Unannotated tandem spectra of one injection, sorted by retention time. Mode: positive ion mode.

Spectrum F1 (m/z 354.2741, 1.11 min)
m/z: 88.1126 354.2762 337.2755 59.0626 319.2672 337.2407 337.1942 253.1522 161.1258 123.1194 205.1288 295.1944 313.1861 279.2433 271.9430
intensity: 100 92 35 29 16 7 6 5 4 4 4 4 3 3 3

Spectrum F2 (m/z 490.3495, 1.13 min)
m/z: 490.3500 473.3244 429.1800 458.3994 431.2207 88.1127 212.2257 473.2982 455.2627 361.1939 455.3517 212.2444 430.1425 430.2801 458.3829 452.0730 417.2476 405.1667 59.0618 361.2097 359.2220 91.0585 169.1099 157.0817 151.1090 134.0898 429.3203
intensity: 100 10 3 3 3 3 2 2 2 2 2 2 2 2 1 1 1 1 1 1 1 1 1 1 1 1 1

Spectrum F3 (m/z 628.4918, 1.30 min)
m/z: 628.4973 230.2482 568.2451 546.2601 568.2139 570.2413 548.3763 570.3170 525.2053 479.1565 333.2453 570.2704 343.1881
intensity: 100 70 15 14 10 9 8 6 6 4 4 3 2

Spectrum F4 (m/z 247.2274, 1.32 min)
m/z: 149.0586 121.0266 135.0778 107.0670 229.1495 121.0325 136.0777 169.9629 230.1520 175.1104 173.0916 170.0908 147.0825 145.0674 230.1194 187.1203 177.0925 177.1198 127.0316 109.0595 230.1376 191.1725 71.0899 107.0502 89.0576 88.1197 230.1077 212.2057 191.0993 188.0908
intensity: 100 52 38 32 25 25 22 19 18 13 13 13 12 12 11 10 10 10 8 8 7 7 6 5 5 5 4 3 3 3

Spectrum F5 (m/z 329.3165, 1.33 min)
m/z: 268.2613 329.3190 98.9839 174.9902 312.2220 311.2809 252.9975 59.0636 187.1076 312.2554 312.3199 283.1355
intensity: 100 83 11 10 7 5 5 4 4 4 4 4

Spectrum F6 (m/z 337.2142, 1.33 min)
m/z: 59.0624 337.2151 319.2672 279.0965 215.1440 135.0771 107.0473 266.1846 319.2251
intensity: 100 90 7 5 3 3 3 3 3

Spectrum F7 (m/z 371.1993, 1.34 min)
m/z: 371.1997 59.0627 313.2736 298.2214 355.0678 314.2765 242.1501 129.0562 285.2337 228.1421 215.0773 286.2481 253.1044 241.1786 355.2253 354.3011 336.2971 183.1135 171.1158 159.0202 282.2467 173.1315 159.0330 353.3359 88.1104 147.0611 121.0631 288.0982
intensity: 100 32 12 10 10 9 8 6 4 4 4 4 4 4 3 3 3 3 3 3 3 2 2 2 2 2 2 1

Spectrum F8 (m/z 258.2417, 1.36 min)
m/z: 258.2424 230.2479 240.2345 98.9755 223.2077 241.1419 223.1665 241.2112 157.0137 240.2630 212.2360 217.0603 88.1159 174.1363 205.1156 72.0479 95.0846 135.1196 57.0735 155.1152 97.0678 241.1715 241.1913 241.2248 240.2868 174.1252 173.1194 97.1026 135.0877 71.0856
intensity: 100 44 15 10 10 7 7 6 5 5 5 4 4 4 3 3 3 3 3 3 3 2 2 2 2 2 2 2 2 2

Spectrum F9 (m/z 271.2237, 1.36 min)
m/z: 187.1159 239.2025 159.0939 123.0814 169.9735 215.1387 201.1270 253.2779 235.0721 229.1543 158.0752 189.1390 187.1437 57.0721 157.0726 97.1026 149.1344 147.1189 253.0994 253.2258 128.9537 128.1088 95.0820 197.1071 145.0589 254.2177 271.2266 229.2163 211.1496 210.9938 253.2521 253.1825 145.0708 135.0778 109.1011 107.0819
intensity: 100 93 72 63 62 42 41 40 39 38 36 35 35 34 32 31 31 31 30 30 29 29 28 27 23 20 20 19 18 18 10 10 8 7 7 7

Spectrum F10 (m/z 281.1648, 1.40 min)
m/z: 151.0277 150.0262 149.0223 281.1679 207.0888 206.0892 122.0307 123.0344 121.0297 205.0873 263.2377 239.1455 123.1144
intensity: 100 84 52 34 19 11 6 5 4 4 4 4 3

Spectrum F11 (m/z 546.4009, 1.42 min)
m/z: 546.3970 529.3761 184.0725 403.2348 291.2327 247.2044 165.0888 459.2406 133.0872 89.0602 177.1111 528.3347 335.2569 485.1993 529.2756 124.9955
intensity: 100 27 12 6 5 2 2 2 2 2 1 1 1 1 1 1

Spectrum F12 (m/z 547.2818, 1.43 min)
m/z: 547.2853 530.3762 184.0708 59.0615 404.2414 529.3662 404.2246 185.0763 291.2403 247.2047 177.1089 403.2262 269.2146 403.2498 545.6558 133.0872 292.2329 166.1000 209.1219 121.0641 442.3338 89.0645 336.2716 335.2475 134.0849
intensity: 100 36 16 11 8 6 6 5 4 4 3 3 3 2 2 2 2 2 2 1 1 1 1 1 1

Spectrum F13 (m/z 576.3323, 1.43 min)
m/z: 496.4202 479.3927 88.1132 533.2264 281.1586 533.2103 455.1888 533.2543 280.1655 455.1734 149.0258 133.0858 283.1846 435.2324 279.1576 479.4281 413.2916 302.2350 132.1327 151.0319 150.0193 246.2060 245.9005 298.2742
intensity: 100 59 27 24 17 17 15 14 14 13 11 11 10 9 7 7 6 5 5 5 5 5 5 4

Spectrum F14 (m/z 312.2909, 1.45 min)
m/z: 254.2441 284.2935 255.1974 211.1495 295.1880 294.2837 295.2348 91.0526 252.2208 295.2599 295.2809 294.2050 149.0230 277.1378 59.0611 171.1147 199.0906 175.1425 161.0959 277.2159 277.2659 255.1647 123.0868 211.1162 197.1566 183.0976 149.1382 295.2081 121.0343 266.1236 253.1744 183.1062 221.1083 123.1118 83.0855 156.0936
intensity: 100 82 25 23 19 18 15 14 14 13 12 12 12 12 11 10 10 9 9 9 9 8 8 8 7 7 6 6 6 6 6 5 4 4 4 3

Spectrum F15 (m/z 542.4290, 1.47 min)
m/z: 542.4257 525.4048 468.3513 89.0606 483.2484 230.2590 133.0836 507.3071 507.3277 301.1440
intensity: 100 17 13 9 9 8 5 4 2 2

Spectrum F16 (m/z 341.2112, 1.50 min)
m/z: 163.1097 219.1353 341.2079 135.0789 107.0473 268.2071 306.2547 191.1077 184.1050 212.1442 152.0670 201.1246 324.2654 173.0944 239.2291 307.2681 184.1207 177.1313 323.2071 147.0756 109.1001 323.1887 59.0614 294.1583 282.2503 152.0547 228.0929 123.1177 323.3016
intensity: 100 54 51 24 13 10 9 9 9 8 8 8 8 7 6 6 6 6 5 5 4 4 4 4 4 3 3 3 3

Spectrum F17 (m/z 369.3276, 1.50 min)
m/z: 369.3255 284.2352 312.2658 255.2096 171.1138 183.1146 243.0510 327.0818 211.1366 267.1680 352.2912 301.1421 149.0550 270.2152 268.1625
intensity: 100 36 32 14 12 5 3 2 2 2 2 2 2 1 1

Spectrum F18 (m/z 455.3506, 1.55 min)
m/z: 314.2785 59.0619 313.2846 313.2719 397.3944 414.2724 283.2828 438.3697 88.1152 402.3464 420.3582
intensity: 100 10 9 9 5 5 5 5 4 3 3

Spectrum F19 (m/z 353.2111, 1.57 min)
m/z: 353.2142 149.0621 175.1099 189.1245 255.1398 121.0289 107.0489 147.0844 161.0970 267.1417 293.1777 109.0934 335.2050 135.0839 149.0954 293.1987 137.1014 203.1409 74.0981 307.1711 135.1131 151.0793 283.1406 133.0733 335.3624 335.2675 317.2238 199.0827 297.1624 282.1748 163.1059 183.0750 201.0571 85.0411 336.2586 297.1502
intensity: 100 26 13 10 10 10 10 8 7 7 7 6 6 5 5 5 4 4 4 4 4 4 4 4 3 3 3 3 3 3 3 3 3 3 3 2

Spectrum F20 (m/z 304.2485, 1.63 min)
m/z: 199.1689 111.1167 304.2525 287.2213 69.0704 113.0595
intensity: 100 76 53 47 31 5

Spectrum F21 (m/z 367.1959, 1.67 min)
m/z: 367.1946 88.1116 89.1155 231.0691 259.1038 349.3061 219.0711 133.0297 152.0070 349.3337 280.1038 279.1516 149.0268 191.0372 322.3093 97.9687 283.1356 149.0592 59.0628
intensity: 100 21 4 2 1 1 1 1 1 1 1 1 1 1 1 1 1 1 1

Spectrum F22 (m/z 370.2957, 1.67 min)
m/z: 227.1260 370.2914 353.2714 352.3645 121.0632 353.2083 165.0859 335.2977 353.3009 71.0869 352.3121 93.0696 89.0574 88.1122 209.1176 353.1931 313.2748 133.0783 139.0692 203.1840 353.3201
intensity: 100 84 32 22 15 12 11 11 8 7 6 5 5 5 5 5 4 4 3 3 3

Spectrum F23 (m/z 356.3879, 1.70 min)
m/z: 356.3880 339.2933 216.2284 321.2734 338.2054 321.2923 267.2741 303.2626 296.1937 280.2547 339.2328 123.1200 177.1639 227.1141 202.1234 197.1596 339.1847 339.2495 178.1195 57.0744 281.2458 149.1339 147.1189 199.0718 198.2164 169.1069 163.1095 59.0621 338.3469 149.0986 109.0996 216.1338 192.1402 178.1384 74.0943
intensity: 100 8 7 5 4 4 4 4 3 3 3 3 1 1 1 1 1 1 1 1 1 1 1 1 1 1 1 1 1 1 1 1 1 1 1

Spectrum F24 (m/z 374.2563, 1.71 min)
m/z: 374.2599 358.2264 357.1938 311.1645 357.2614 359.2388 357.2967 253.1719 223.1295 315.2035 255.2337 253.1588 239.1558 238.1474 237.1395 359.2243 339.2861 315.1797 299.1562 297.2404 357.3195 339.2991 149.0572 137.0568 123.1174 265.2082 255.2269 113.0609 235.1391 208.1067 83.0869 59.0638 325.2368 283.2275 109.0952
intensity: 100 15 9 8 8 7 6 5 5 5 4 4 4 4 3 3 3 3 3 3 2 2 2 2 2 2 2 2 2 2 1 1 1 1 1

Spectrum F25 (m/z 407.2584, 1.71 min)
m/z: 389.1924 155.0129 59.0627 173.1343 253.2577 129.0970 155.0044 335.2036 243.1780 129.1033 390.2401 151.1114 371.1336 135.0762
intensity: 100 73 45 44 40 39 26 23 20 17 17 16 8 5

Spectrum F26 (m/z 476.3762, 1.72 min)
m/z: 476.3718 433.2295 415.2223 459.2860 313.2755 364.1703 85.0288 120.9661 308.1171 441.3117 474.8667 441.3287 415.2318 251.0455 107.0876
intensity: 100 12 4 3 3 2 2 1 1 1 1 1 1 1 1

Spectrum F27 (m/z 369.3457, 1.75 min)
m/z: 284.2409 59.0628 312.2677 301.1443 352.2948 88.1094 309.1140 83.0839 282.2747 266.9858 210.1910 296.2073 205.1254 199.1297 351.3047 351.3391 323.1619 109.0968 231.1544 161.1409 277.2193 267.1830 197.1350 182.0890 139.1153 95.0820
intensity: 100 87 70 40 31 30 23 23 22 22 19 17 14 14 12 12 12 10 10 8 6 5 5 4 4 3

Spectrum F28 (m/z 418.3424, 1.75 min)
m/z: 418.3444 292.1940 377.1252 401.3465 335.2726 383.3271 217.0407 383.2524 88.1117 261.0505 400.2833 358.1753 344.2832 336.1244 334.2742 401.2544 251.2128 383.2359 250.2200
intensity: 100 17 11 9 7 7 6 6 5 4 4 3 3 3 3 1 1 1 1

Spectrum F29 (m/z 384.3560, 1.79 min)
m/z: 343.1945 367.3232 59.0629 302.1426 349.3127 283.2612 331.2984 366.3722 325.3011 367.2926 227.1277 349.2956 191.1785 149.1300 288.9366 88.1120
intensity: 100 14 14 11 11 11 5 5 4 4 4 4 3 3 3 3

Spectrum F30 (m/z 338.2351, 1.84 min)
m/z: 59.0633 321.2832 149.0264 60.0816 60.0654 303.3067 209.1257 321.2977 279.1490 60.0882 69.0736 84.0784 280.2644 280.0872 87.0452 159.1114
intensity: 100 15 10 10 9 9 7 7 6 6 5 4 4 4 3 3

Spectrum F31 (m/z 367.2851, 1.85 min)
m/z: 367.2800 88.1123 89.1135 322.3157 149.0561 107.0473 331.2803 203.1407 140.1452 135.0898 349.2070 149.0683 109.0970 175.1145 187.1011 184.0725 255.1385 349.3042 149.1267 97.1024 57.0419 163.1090 83.0848 57.0711
intensity: 100 34 12 7 3 3 3 2 2 2 2 2 2 2 2 2 2 2 1 1 1 1 1 1

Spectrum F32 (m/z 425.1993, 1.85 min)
m/z: 425.2017 408.2569 408.3387 155.0112 407.3346 322.3225 254.2564 133.0799 59.0615 240.1446 89.0629 239.1483 85.1059 407.2708 322.3035 320.2903 134.0838 407.3634 390.2967 214.2224
intensity: 100 52 42 13 8 7 6 4 4 4 3 3 3 3 2 2 2 2 2 2

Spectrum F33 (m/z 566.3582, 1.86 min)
m/z: 566.3591 367.2798 508.3120 59.0614 508.2909 428.3366 548.3142 508.3354 472.1678 228.2606 185.0737 184.0707 59.0688 472.1893 428.3524
intensity: 100 22 8 5 3 3 3 3 3 2 2 2 1 1 1

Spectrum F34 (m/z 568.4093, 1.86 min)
m/z: 510.3562 184.0719 568.4065 492.3456
intensity: 100 21 18 4

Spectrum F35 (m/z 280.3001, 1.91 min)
m/z: 149.0230 150.0262 206.0888 280.2994 205.0840 121.0289 122.0311
intensity: 100 95 17 10 7 5 4

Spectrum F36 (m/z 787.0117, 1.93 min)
m/z: 532.3340 787.0135 473.2666
intensity: 100 24 19

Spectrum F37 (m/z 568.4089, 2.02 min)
m/z: 510.3557 568.4095 184.0728 492.3446
intensity: 100 14 11 8

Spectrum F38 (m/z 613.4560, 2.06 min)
m/z: 613.4583 335.1257 104.1064 512.3672 511.3600 551.3125 301.1363 335.2391 553.2629 532.3364 553.3028 510.3456 511.3439 358.0603 573.2251 532.3088 297.0792 493.3335 301.1519
intensity: 100 14 9 3 2 2 2 1 1 1 1 1 1 1 1 1 1 1 1

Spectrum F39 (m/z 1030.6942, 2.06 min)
m/z: 1030.6934 1019.6975 532.3391 510.3588 1020.7006 534.3378 533.3370 524.3699 473.2663 548.3129 104.1090 1027.4009 327.2950 776.0063 492.3318
intensity: 100 12 7 5 2 1 1 1 1 1 1 1 1 1 1

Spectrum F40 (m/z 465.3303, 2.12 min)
m/z: 293.3024 447.3065 311.3134 292.3001 391.2806 310.3098
intensity: 100 68 61 16 15 11

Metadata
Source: Mus musculus
Sample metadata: treatment: high-fat diet, diet reversed to control; strain: C57BL/6; material: sciatic nerve; time: 24 weeks of age
Study: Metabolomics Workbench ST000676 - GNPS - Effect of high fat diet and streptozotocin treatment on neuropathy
